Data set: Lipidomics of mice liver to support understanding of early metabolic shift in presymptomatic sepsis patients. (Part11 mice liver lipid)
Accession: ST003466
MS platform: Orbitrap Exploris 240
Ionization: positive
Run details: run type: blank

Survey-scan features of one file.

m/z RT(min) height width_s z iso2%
628.551 13.84 1.4e5 18 1 -
955.757 13.84 1.2e5 5 1 -
762.561 13.84 8.5e4 26 - -
301.141 13.84 7.9e4 30 - -
674.504 13.84 5.9e4 9 - -
806.591 13.84 5.3e4 7 - -
993.743 13.84 5.2e4 9 - -
670.597 13.84 5.0e4 7 - -
691.506 13.84 4.9e4 13 - -
978.834 13.86 1.2e5 8 1 -
731.535 13.86 9.9e4 18 - -
633.507 13.86 8.2e4 14 - -
1006.864 13.86 7.1e4 4 1 -
243.942 13.86 5.3e4 12 - -
607.959 13.86 4.6e4 9 - -
928.730 13.87 5.3e4 6 - -
738.044 13.87 4.9e4 7 - -
672.527 13.87 4.6e4 11 - -
578.437 13.88 1.0e5 5 - -
702.254 13.88 6.4e4 5 - -
933.693 13.88 6.3e4 9 - -
684.614 13.88 6.2e4 24 - -
876.531 13.88 5.2e4 12 - -
922.770 13.89 1.3e5 12 1 -
756.634 13.89 1.1e5 11 - -
791.587 13.89 9.6e4 22 - -
746.560 13.89 7.4e4 38 - -
450.415 13.89 5.5e4 11 - -
604.456 13.89 4.5e4 9 - -
579.361 13.90 6.9e4 19 - -
636.556 13.90 6.4e4 28 - -
869.647 13.90 6.3e4 12 - -
808.593 13.90 6.2e4 6 - -
653.407 13.90 5.8e4 7 - -
1043.273 13.90 5.6e4 10 - -
427.267 13.90 5.1e4 13 - -
735.536 13.90 4.8e4 10 - -
701.254 13.91 1.0e5 8 - -
687.506 13.91 8.7e4 11 - -
537.536 13.92 1.5e5 51 - -
668.619 13.92 1.4e5 41 1 -
789.079 13.92 7.3e4 8 - -
836.623 13.92 7.2e4 9 - -
624.138 13.92 6.4e4 20 - -
776.473 13.92 6.3e4 61 - -
719.535 13.92 5.4e4 9 - -
555.177 13.92 5.2e4 44 - -
769.564 13.92 5.2e4 16 - -
1276.409 13.93 1.1e5 3 1 107
782.582 13.93 9.1e4 15 - -
631.393 13.93 7.7e4 34 - -
643.819 13.93 5.8e4 11 - -
819.592 13.93 5.0e4 6 - -
817.276 13.93 5.0e4 7 - -
711.522 13.94 7.6e4 15 - -
766.579 13.94 6.7e4 36 - -
469.296 13.94 6.3e4 9 - -
391.284 13.94 5.5e4 25 - -
690.500 13.95 8.5e4 43 1 -
726.531 13.95 6.3e4 5 - -
529.332 13.95 5.3e4 11 - -
972.389 13.95 4.9e4 5 - -
1041.335 13.96 1.1e5 3 1 -
1040.335 13.96 1.0e5 3 - -
909.556 13.96 5.4e4 17 - -
1057.277 13.98 8.3e4 7 1 -
823.606 13.98 5.8e4 7 - -
1101.314 13.98 5.1e4 5 - -
832.609 13.98 5.1e4 8 - -
663.167 13.98 4.6e4 7 - -
626.236 13.99 1.4e5 60 - -
728.495 13.99 1.2e5 53 1 -
777.578 13.99 7.2e4 5 - -
755.554 13.99 6.9e4 7 - -
535.335 13.99 6.6e4 21 - -
559.517 13.99 6.4e4 44 - -
309.227 13.99 4.6e4 8 - -
772.567 14.00 9.8e4 13 - -
803.589 14.00 8.3e4 4 - -
848.628 14.00 7.2e4 11 - -
818.593 14.00 6.2e4 40 - -
469.393 14.00 5.1e4 70 - -
914.346 14.00 4.9e4 7 - -
1024.620 14.00 4.9e4 22 - -
775.565 14.01 7.8e4 9 - -
604.456 14.01 6.2e4 20 - -
529.414 14.01 5.3e4 7 - -
834.612 14.02 6.8e4 5 - -
585.444 14.02 6.4e4 31 - -
627.235 14.02 6.0e4 23 - -
786.577 14.02 5.0e4 5 - -
300.202 14.02 4.6e4 5 - -
636.981 14.02 4.5e4 5 - -
652.672 14.03 6.5e4 9 - -
856.635 14.03 6.0e4 7 - -
578.437 14.03 5.8e4 9 - -
615.580 14.04 8.5e4 11 1 -
477.301 14.04 7.4e4 15 - -
776.573 14.04 7.0e4 15 2 -
672.491 14.04 6.5e4 16 - -
